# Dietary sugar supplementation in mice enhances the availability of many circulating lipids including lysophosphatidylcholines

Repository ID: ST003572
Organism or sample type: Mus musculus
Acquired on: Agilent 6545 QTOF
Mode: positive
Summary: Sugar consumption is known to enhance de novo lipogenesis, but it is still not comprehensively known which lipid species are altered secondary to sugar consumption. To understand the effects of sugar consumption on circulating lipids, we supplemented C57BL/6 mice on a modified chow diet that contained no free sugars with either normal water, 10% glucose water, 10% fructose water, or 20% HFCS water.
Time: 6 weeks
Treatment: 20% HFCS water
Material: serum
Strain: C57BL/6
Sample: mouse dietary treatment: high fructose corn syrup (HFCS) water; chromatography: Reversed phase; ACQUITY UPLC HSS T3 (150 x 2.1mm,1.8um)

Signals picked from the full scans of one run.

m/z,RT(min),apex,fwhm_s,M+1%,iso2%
456.3,2.78,2.6e3,7,33,-
369.2,2.80,3.7e3,7,-,-
280.2,2.81,5.1e3,7,19,-
327.1,2.82,4.5e3,7,22,-
219.2,2.82,4.5e3,7,-,-
352.9,2.96,3.2e3,216,-,-
501.4,3.03,2.7e3,9,-,-
542.3,3.06,3.2e4,7,28,5
264.2,3.09,2.3e3,6,29,-
936.6,3.21,2.5e3,10,-,-
468.3,3.25,6.2e3,7,24,-
892.5,3.25,3.1e3,11,58,-
518.3,3.30,6.9e3,8,27,7
849.5,3.32,2.2e3,10,-,-
848.5,3.34,3.8e3,11,-,-
804.5,3.37,4.0e3,11,-,-
760.5,3.40,3.7e3,11,-,-
568.3,3.44,6.3e4,7,27,5
177.0,3.44,8.6e3,361,-,-
716.4,3.47,3.0e3,11,-,-
494.3,3.55,6.0e4,9,21,3
672.4,3.55,2.5e3,9,45,14
545.3,3.63,1.6e4,8,17,3
544.3,3.65,6.8e4,7,-,-
314.3,3.65,5.2e3,10,24,-
616.5,3.65,2.9e3,7,28,-
568.3,3.66,3.9e5,8,31,5
515.4,3.67,2.2e3,19,-,-
184.1,3.69,6.3e3,11,8,-
520.3,3.73,1.2e5,7,21,3
332.3,3.74,8.8e3,11,23,-
572.4,3.74,3.8e3,8,-,-
528.4,3.83,5.3e3,6,28,-
616.2,3.83,2.9e4,12,34,7
526.3,3.84,3.2e3,8,-,-
544.3,3.88,5.9e5,8,29,4
484.4,3.88,6.4e3,9,-,-
566.3,3.90,2.6e3,8,31,-
440.4,3.96,7.9e3,8,22,5
523.4,4.01,3.3e3,9,28,-
542.3,4.02,5.5e3,7,30,-
520.3,4.02,8.6e5,8,27,4
379.3,4.05,2.2e3,8,21,-
396.3,4.06,5.7e3,8,-,-
371.2,4.11,3.5e3,7,22,-
502.3,4.12,3.1e3,8,-,-
335.3,4.13,3.1e3,8,24,-
352.3,4.13,2.6e3,8,20,-
570.4,4.16,4.9e3,8,35,8
291.3,4.21,2.4e3,8,18,-
232.2,4.28,2.1e3,6,-,-
546.4,4.29,1.3e4,7,28,5
369.1,4.41,2.7e3,8,31,-
372.3,4.48,4.1e3,8,20,-
184.1,4.50,4.9e3,9,-,-
496.3,4.51,8.9e4,7,20,3
722.5,4.52,2.2e3,10,-,-
546.4,4.61,1.0e5,8,24,4
678.5,4.61,2.5e3,11,43,-
506.3,4.61,1.0e4,9,-,-
369.2,4.61,4.2e3,9,-,-
591.4,4.62,3.5e3,10,26,-
576.3,4.64,5.3e4,9,32,6
489.2,4.64,4.1e4,9,27,5
507.3,4.64,3.2e3,10,-,-
590.3,4.66,9.0e3,10,-,-
249.1,4.66,4.1e3,9,-,-
600.5,4.66,2.2e3,15,-,-
570.4,4.70,2.3e3,9,41,-
634.5,4.70,3.2e3,10,-,-
556.4,4.72,2.6e3,14,-,-
590.4,4.80,3.2e3,9,-,-
512.4,4.81,2.7e3,16,31,-
546.4,4.89,3.1e3,10,39,-
468.4,4.89,2.8e3,16,30,-
499.3,4.90,2.2e3,8,17,-
518.3,4.90,4.7e3,7,-,-
496.3,4.91,6.4e5,8,25,3
184.1,4.94,5.3e3,9,11,-
522.4,4.96,6.2e4,8,22,4
502.4,4.96,2.3e3,9,-,-
908.6,4.97,2.2e3,10,56,-
864.5,5.07,2.2e3,12,65,-
546.4,5.13,8.4e3,8,27,7
282.3,5.14,5.4e3,16,-,-
426.4,5.14,2.6e3,9,27,-
454.3,5.17,5.4e3,8,27,-
282.3,5.21,5.0e3,17,-,-
281.2,5.26,3.2e3,9,-,-
522.4,5.35,5.1e5,9,27,4
544.3,5.37,4.0e3,8,-,-
282.3,5.50,5.2e3,3,24,-
570.5,5.50,2.5e3,25,-,-
321.2,5.59,2.3e3,8,-,-
526.4,5.62,2.7e3,25,-,-
282.3,5.69,6.2e3,11,20,-
482.4,5.69,2.7e3,12,-,-
282.3,5.77,5.7e3,4,23,-
548.4,5.84,2.4e3,9,37,-
482.4,5.84,2.3e3,9,-,-
